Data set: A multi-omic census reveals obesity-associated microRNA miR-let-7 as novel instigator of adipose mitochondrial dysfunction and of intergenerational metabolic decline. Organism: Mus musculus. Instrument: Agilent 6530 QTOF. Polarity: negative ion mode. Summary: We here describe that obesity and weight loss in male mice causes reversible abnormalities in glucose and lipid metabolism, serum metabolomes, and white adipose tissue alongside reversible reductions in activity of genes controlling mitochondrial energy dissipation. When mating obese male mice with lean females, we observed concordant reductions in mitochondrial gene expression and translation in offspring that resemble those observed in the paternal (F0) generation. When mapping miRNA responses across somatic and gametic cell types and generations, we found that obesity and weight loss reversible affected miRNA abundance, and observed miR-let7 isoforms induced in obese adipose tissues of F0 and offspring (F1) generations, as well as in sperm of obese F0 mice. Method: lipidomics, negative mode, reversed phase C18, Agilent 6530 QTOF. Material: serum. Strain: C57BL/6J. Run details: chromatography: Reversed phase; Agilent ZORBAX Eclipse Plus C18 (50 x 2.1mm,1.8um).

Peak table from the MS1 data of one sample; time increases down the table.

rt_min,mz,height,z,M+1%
12.75,198.041,1.1e3,-,-
12.75,401.129,1.1e3,-,-
12.75,859.014,1.2e3,-,-
12.75,930.979,1.2e3,-,-
12.75,1031.006,1.1e3,-,-
12.75,99.007,1.1e3,-,-
12.75,297.080,1.1e3,-,-
12.76,374.995,1.7e3,-,-
12.76,197.963,1.6e3,-,-
12.76,142.114,1.2e3,-,-
12.77,301.008,1.6e3,-,-
12.77,958.978,1.3e3,-,-
12.77,857.006,1.2e3,-,-
12.78,219.008,1.2e3,-,-
12.78,241.090,1.2e3,-,-
12.78,192.959,1.1e3,-,-
12.79,449.018,1.5e3,-,-
12.79,478.989,1.3e3,-,-
12.80,531.016,1.4e3,-,-
12.80,381.163,1.2e3,-,-
12.80,221.001,1.3e3,-,-
12.80,456.029,1.1e3,-,-
12.80,1101.003,1.1e3,-,-
12.81,611.007,2.0e3,-,-
12.81,921.030,1.5e3,-,-
12.81,1019.002,1.4e3,-,-
12.81,769.006,1.4e3,-,-
12.81,282.249,1.2e3,-,-
12.81,527.993,1.1e3,-,-
12.82,947.022,1.1e3,-,-
12.82,202.029,1.1e3,-,-
12.82,739.021,1.1e3,-,-
12.83,551.216,1.9e3,-,-
12.83,389.290,1.6e3,-,-
12.83,401.134,1.1e3,-,-
12.83,384.176,1.1e3,-,-
12.84,469.204,2.6e3,-,-
12.84,101.003,2.4e3,-,-
12.85,511.018,1.9e3,-,-
12.85,170.009,1.3e3,-,-
12.85,486.990,1.2e3,-,-
12.85,693.012,1.8e3,-,-
12.85,256.237,1.8e3,-,-
12.85,389.288,1.6e3,-,-
12.85,261.137,1.1e3,-,-
12.86,523.000,2.0e3,-,-
12.86,482.149,1.1e3,-,-
12.87,456.025,1.2e3,-,-
12.87,445.990,1.1e3,-,-
12.87,327.111,1.0e3,-,-
12.88,529.007,2.1e3,-,-
12.88,449.012,1.3e3,-,-
12.88,101.042,1.1e3,-,-
12.89,253.032,2.2e3,-,-
12.89,203.031,1.7e3,-,-
12.89,174.002,1.5e3,-,-
12.90,717.036,1.9e3,-,-
12.90,732.018,1.1e3,-,-
12.90,792.862,1.1e3,-,-
12.90,726.978,1.1e3,-,-
12.91,179.058,1.3e3,-,-
12.91,486.990,1.2e3,-,-
12.91,939.001,1.1e3,-,-
12.92,289.016,1.4e3,-,-
12.92,692.001,1.2e3,-,-
12.92,169.018,1.1e3,-,-
12.92,195.085,1.1e3,-,-
12.92,383.013,1.1e3,-,-
12.92,985.002,1.1e3,-,-
12.92,367.022,1.0e3,-,-
12.93,438.968,2.2e3,-,-
12.93,718.018,1.4e3,-,-
12.93,353.207,1.3e3,-,-
12.94,456.998,1.8e3,-,-
12.94,325.182,1.4e3,-,-
12.94,374.024,1.1e3,-,-
12.94,139.008,1.4e3,-,-
12.94,203.101,1.2e3,-,-
12.94,169.063,1.2e3,-,-
12.94,261.136,1.1e3,-,-
12.95,469.200,2.6e3,-,-
12.95,947.022,1.3e3,-,-
12.95,202.033,1.3e3,-,-
12.95,1094.986,1.1e3,-,-
12.95,739.011,1.1e3,-,-
12.95,170.007,1.0e3,-,-
12.96,663.034,1.8e3,-,-
12.96,997.013,1.2e3,-,-
12.96,297.082,1.1e3,-,-
12.96,285.031,1.1e3,-,-
12.97,174.002,1.4e3,-,-
12.97,274.964,1.1e3,-,-
12.98,422.131,2.2e3,-,-
12.98,227.201,1.4e3,-,-
12.98,465.016,1.4e3,-,-
12.98,465.992,1.1e3,-,-
12.99,693.011,1.8e3,-,-
12.99,220.999,1.4e3,-,-
12.99,146.972,1.3e3,-,-
12.99,478.991,1.2e3,-,-
12.99,363.249,1.2e3,-,-
12.99,359.186,1.2e3,-,-
12.99,793.016,1.1e3,-,-
12.99,265.147,2.0e3,-,-
12.99,896.992,1.2e3,-,-
12.99,620.024,1.2e3,-,-
12.99,581.392,1.2e3,-,-
12.99,181.070,1.1e3,-,-
13.00,98.939,1.5e3,-,-
13.00,745.020,1.4e3,-,-
13.00,489.295,1.1e3,-,-
13.01,551.221,2.3e3,-,-
13.01,827.024,1.1e3,-,-
13.02,155.029,1.8e3,-,-
13.02,337.230,1.3e3,-,-
13.02,226.978,1.1e3,-,-
13.04,233.034,1.2e3,-,-
13.04,401.134,1.1e3,-,-
13.04,311.167,1.8e3,-,-
13.05,531.011,1.6e3,-,-
13.05,241.095,1.2e3,-,-
13.05,294.177,1.1e3,-,-
13.06,422.130,1.8e3,-,-
13.06,383.011,1.3e3,-,-
13.06,875.012,1.1e3,-,-
13.06,219.006,1.1e3,-,-
13.07,447.012,2.8e3,-,-
13.07,142.115,1.3e3,-,-
13.07,423.124,1.3e3,-,-
13.07,325.186,1.3e3,-,-
13.09,365.028,2.8e3,-,-
13.09,636.014,1.7e3,-,-
13.09,469.203,2.7e3,-,-
13.09,225.022,2.2e3,-,-
13.10,611.003,2.4e3,-,-
13.10,198.041,1.2e3,-,-
13.10,144.991,1.1e3,-,-
13.11,551.215,2.2e3,-,-
13.11,522.998,2.1e3,-,-
13.11,289.032,1.4e3,-,-
13.11,189.088,1.1e3,-,-
13.12,850.999,1.3e3,-,-
13.12,179.061,1.2e3,-,-
13.13,100.997,2.2e3,-,-
13.13,449.016,1.3e3,-,-
13.13,200.972,1.1e3,-,-
13.13,159.077,2.8e3,-,-
13.13,217.122,1.8e3,-,-
13.13,271.087,1.7e3,-,-
13.13,745.030,1.5e3,-,-
13.13,482.149,1.1e3,-,-
13.14,635.038,2.2e3,-,-
13.14,775.006,1.5e3,-,-
13.14,169.062,1.5e3,-,-
13.14,881.029,1.1e3,-,-
13.15,486.989,1.2e3,-,-
13.15,692.004,1.2e3,-,-
13.15,827.007,1.1e3,-,-
13.17,446.982,2.6e3,-,-
13.17,139.010,1.4e3,-,-
13.18,930.986,1.4e3,-,-
13.18,192.959,1.1e3,-,-
13.19,155.001,2.8e3,-,-
13.19,341.109,1.8e3,-,-
13.19,363.251,1.1e3,-,-
13.19,542.969,1.1e3,-,-
13.20,568.994,1.3e3,-,-
13.21,101.001,2.3e3,-,-
13.21,382.135,1.3e3,-,-
13.21,303.001,1.2e3,-,-
13.21,827.026,1.1e3,-,-
13.21,292.036,1.0e3,-,-
13.22,422.137,1.5e3,-,-
13.22,1019.005,1.4e3,-,-
13.22,270.088,1.3e3,-,-
13.22,799.030,1.3e3,-,-
13.22,202.031,1.1e3,-,-
13.23,276.993,2.6e3,-,-
13.23,198.044,1.2e3,-,-
13.23,363.136,1.2e3,-,-
13.23,483.132,1.1e3,-,-
13.23,308.004,2.0e3,-,-
13.23,531.019,1.3e3,-,-
13.23,337.231,1.2e3,-,-
13.23,241.094,1.2e3,-,-
13.23,1101.004,1.2e3,-,-
13.24,693.006,2.1e3,-,-
13.24,289.022,1.6e3,-,-
13.24,195.083,1.2e3,-,-
13.25,155.005,2.3e3,-,-
13.25,604.999,2.0e3,-,-
13.25,100.997,2.0e3,-,-
13.26,198.975,2.6e3,-,-
13.27,308.000,2.1e3,-,-
13.27,865.026,1.7e3,-,-
13.27,1062.010,1.7e3,-,-
13.27,663.040,1.6e3,-,-
13.27,1648.989,1.3e3,-,-
13.27,792.860,1.3e3,-,-
13.27,353.203,1.2e3,-,-
